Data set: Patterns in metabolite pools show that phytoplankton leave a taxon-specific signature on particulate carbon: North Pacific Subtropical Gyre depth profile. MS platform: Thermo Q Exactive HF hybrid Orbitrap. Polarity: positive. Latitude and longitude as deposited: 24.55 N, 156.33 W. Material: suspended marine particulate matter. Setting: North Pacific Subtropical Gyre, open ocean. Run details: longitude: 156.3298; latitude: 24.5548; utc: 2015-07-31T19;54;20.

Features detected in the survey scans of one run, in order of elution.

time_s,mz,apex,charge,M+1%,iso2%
1,105.070,1.4e5,-,-,-
1,519.139,8.6e4,1,45,-
1,137.060,5.2e4,-,-,-
1,213.798,4.2e4,-,-,-
1,97.065,3.4e5,-,-,-
1,133.065,5.1e4,-,-,-
2,159.138,2.1e5,-,-,-
2,142.996,1.9e5,-,-,-
2,121.065,1.9e5,-,-,-
2,117.091,1.8e5,-,-,-
2,121.101,1.7e5,-,-,-
2,118.069,1.6e5,-,-,-
2,97.102,1.1e5,1,10,-
2,123.044,1.1e5,-,-,-
2,163.112,8.5e4,-,-,-
2,145.122,6.7e4,-,-,-
2,150.045,6.1e4,-,-,-
2,214.148,4.4e4,-,-,-
2,171.174,4.4e4,-,-,-
2,373.098,3.8e5,-,-,-
2,103.076,2.4e5,-,-,-
2,267.268,1.2e5,-,-,-
2,159.027,1.0e5,-,-,-
2,226.064,9.4e4,-,-,-
2,121.029,8.8e4,-,-,-
2,447.117,6.5e4,-,-,-
2,201.185,6.3e4,-,-,-
2,241.253,5.9e4,-,-,-
2,165.091,5.5e4,-,-,-
2,183.175,5.0e4,-,-,-
2,157.159,5.0e4,-,-,-
2,109.065,4.5e4,-,-,-
2,131.107,4.5e4,-,-,-
2,199.206,4.2e4,-,-,-
2,214.040,4.1e4,-,-,-
2,161.132,4.1e4,-,-,-
2,283.263,1.3e5,-,-,-
2,209.012,8.8e4,-,-,-
2,141.127,5.3e4,-,-,-
2,214.139,4.4e4,-,-,-
2,214.128,4.2e4,-,-,-
3,119.086,2.6e5,-,-,-
3,393.291,1.7e5,-,-,-
3,148.039,7.6e4,-,-,-
3,115.073,6.3e4,-,-,-
3,147.066,6.1e4,-,-,-
3,214.037,4.9e4,-,-,-
3,214.133,4.4e4,-,-,-
3,208.032,4.1e4,-,-,-
3,151.024,4.0e4,-,-,-
3,160.023,6.4e5,1,6,-
3,299.062,1.9e5,-,-,-
3,137.133,1.2e5,-,-,-
3,116.053,1.1e5,-,-,-
3,186.022,9.9e4,-,-,-
3,135.117,8.6e4,-,-,-
3,125.024,6.8e4,-,-,-
3,143.143,6.3e4,-,-,-
3,151.112,5.8e4,-,-,-
3,373.105,4.9e4,-,-,-
3,149.045,5.6e5,-,-,-
3,163.097,4.3e5,-,-,-
3,298.082,3.7e5,-,-,-
3,170.096,2.6e5,-,-,-
3,207.032,2.1e5,-,-,-
3,135.081,1.5e5,-,-,-
3,133.068,1.5e5,-,-,-
3,226.042,1.2e5,-,-,-
3,255.268,1.0e5,-,-,-
3,446.119,7.5e4,-,-,-
3,117.070,5.3e4,-,-,-
3,375.095,4.5e4,-,-,-
3,173.154,4.5e4,-,-,-
3,133.101,4.3e4,-,-,-
3,213.221,3.9e4,-,-,-
4,214.026,5.5e4,-,-,-
4,167.093,2.7e5,-,-,-
4,154.061,2.0e5,-,-,-
4,166.098,1.9e5,-,-,-
4,239.237,1.5e5,-,-,-
4,96.056,1.3e5,-,-,-
4,140.058,1.1e5,-,-,-
4,94.041,7.0e4,-,-,-
4,113.035,6.3e4,-,-,-
4,220.119,5.8e4,-,-,-
4,125.071,4.3e5,-,-,-
4,180.113,5.6e4,-,-,-
4,155.118,5.4e4,-,-,-
4,222.637,5.2e4,-,-,-
5,139.988,5.4e5,-,-,-
5,112.018,5.2e5,-,-,-
5,151.035,5.1e5,-,-,-
5,156.991,5.0e5,-,-,-
5,149.082,3.7e5,-,-,-
5,136.087,3.3e5,-,-,-
5,184.043,1.6e5,-,-,-
5,135.067,1.4e5,-,-,-
5,141.102,1.1e5,-,-,-
5,177.114,1.0e5,-,-,-
5,165.077,8.3e4,-,-,-
5,217.120,7.8e4,-,-,-
5,121.076,7.7e4,-,-,-
5,193.109,7.5e4,-,-,-
5,177.077,4.6e4,-,-,-
5,191.093,3.9e4,-,-,-
6,197.104,6.2e5,-,-,-
6,150.103,5.7e5,1,7,-
6,110.072,4.5e5,-,-,-
6,111.056,4.0e5,-,-,-
6,138.103,3.9e5,-,-,-
6,226.053,3.8e5,-,-,-
6,151.098,2.9e5,-,-,-
6,124.051,2.8e5,-,-,-
6,154.098,2.6e5,-,-,-
6,100.051,2.6e5,-,-,-
6,165.983,2.5e5,-,-,-
6,101.035,2.2e5,-,-,-
6,163.098,2.1e5,-,-,-
6,148.977,1.9e5,-,-,-
6,200.972,1.8e5,-,-,-
6,176.972,1.6e5,-,-,-
6,153.077,1.5e5,-,-,-
6,148.087,1.4e5,-,-,-
6,97.040,1.1e5,-,-,-
6,123.092,9.8e4,-,-,-
6,123.067,9.7e4,-,-,-
6,134.071,8.1e4,-,-,-
6,108.056,7.2e4,-,-,-
6,164.082,6.9e4,-,-,-
6,184.540,6.7e4,-,-,-
6,114.972,6.6e4,-,-,-
6,206.140,6.6e4,-,-,-
6,192.125,6.4e4,-,-,-
6,190.109,5.4e4,-,-,-
6,117.055,4.5e4,-,-,-
6,166.991,4.5e4,-,-,-
6,207.124,4.2e4,-,-,-
6,202.053,4.0e4,-,-,-
6,127.087,5.2e5,-,-,-
6,138.066,4.7e5,-,-,-
6,149.940,1.3e5,-,-,-
6,195.994,1.2e5,-,-,-
6,178.991,1.2e5,-,-,-
6,236.072,8.8e4,-,-,-
6,143.045,7.0e4,-,-,-
6,153.102,4.9e4,-,-,-
6,136.051,4.8e4,-,-,-
6,187.119,4.8e4,-,-,-
6,131.118,4.6e4,-,-,-
6,151.938,4.6e4,-,-,-
6,196.108,4.1e4,-,-,-
6,144.077,2.4e5,-,-,-
6,157.097,1.3e5,-,-,-
6,142.061,1.3e5,-,-,-
6,146.961,9.0e4,-,-,-
6,153.066,5.2e4,-,-,-
6,171.088,4.6e4,-,-,-
7,100.040,5.1e5,-,-,-
7,99.014,7.4e4,-,-,-
7,130.050,6.6e4,-,-,-
7,159.077,1.1e5,-,-,-
7,214.115,7.3e4,-,-,-
8,163.072,1.5e5,-,-,-
8,123.044,7.2e4,-,-,-
8,172.957,4.9e5,-,-,-
8,104.035,1.2e5,-,-,-
9,133.065,6.6e4,-,-,-
9,97.065,3.7e5,-,-,-
9,110.522,1.6e5,-,-,-
9,115.076,5.6e5,-,-,-
9,142.159,8.6e4,-,-,-
9,171.102,6.6e4,-,-,-
9,137.108,4.9e4,-,-,-
10,99.081,5.6e5,-,-,-
10,129.091,4.5e5,1,8,-
10,161.056,7.4e4,-,-,-
10,113.060,3.1e5,-,-,-
10,94.006,7.0e4,-,-,-
10,161.117,6.5e4,-,-,-
10,125.096,3.9e5,-,-,-
10,113.097,3.6e5,-,-,-
10,127.112,2.8e5,-,-,-
10,95.019,9.9e4,-,-,-
10,151.098,8.4e4,-,-,-
10,129.979,4.7e4,-,-,-
11,111.081,2.9e5,-,-,-
11,141.128,9.8e4,-,-,-
11,151.112,9.8e4,-,-,-
11,103.095,8.2e4,-,-,-
11,145.122,6.5e4,-,-,-
11,135.044,6.1e4,-,-,-
11,183.081,5.4e4,-,-,-
11,183.175,4.7e4,-,-,-
11,97.102,4.5e4,-,-,-
11,139.112,2.5e5,-,-,-
11,137.060,9.2e4,-,-,-
11,137.096,6.5e4,-,-,-
11,162.969,5.5e4,-,-,-
11,160.971,5.5e4,-,-,-
11,105.066,4.7e4,-,-,-
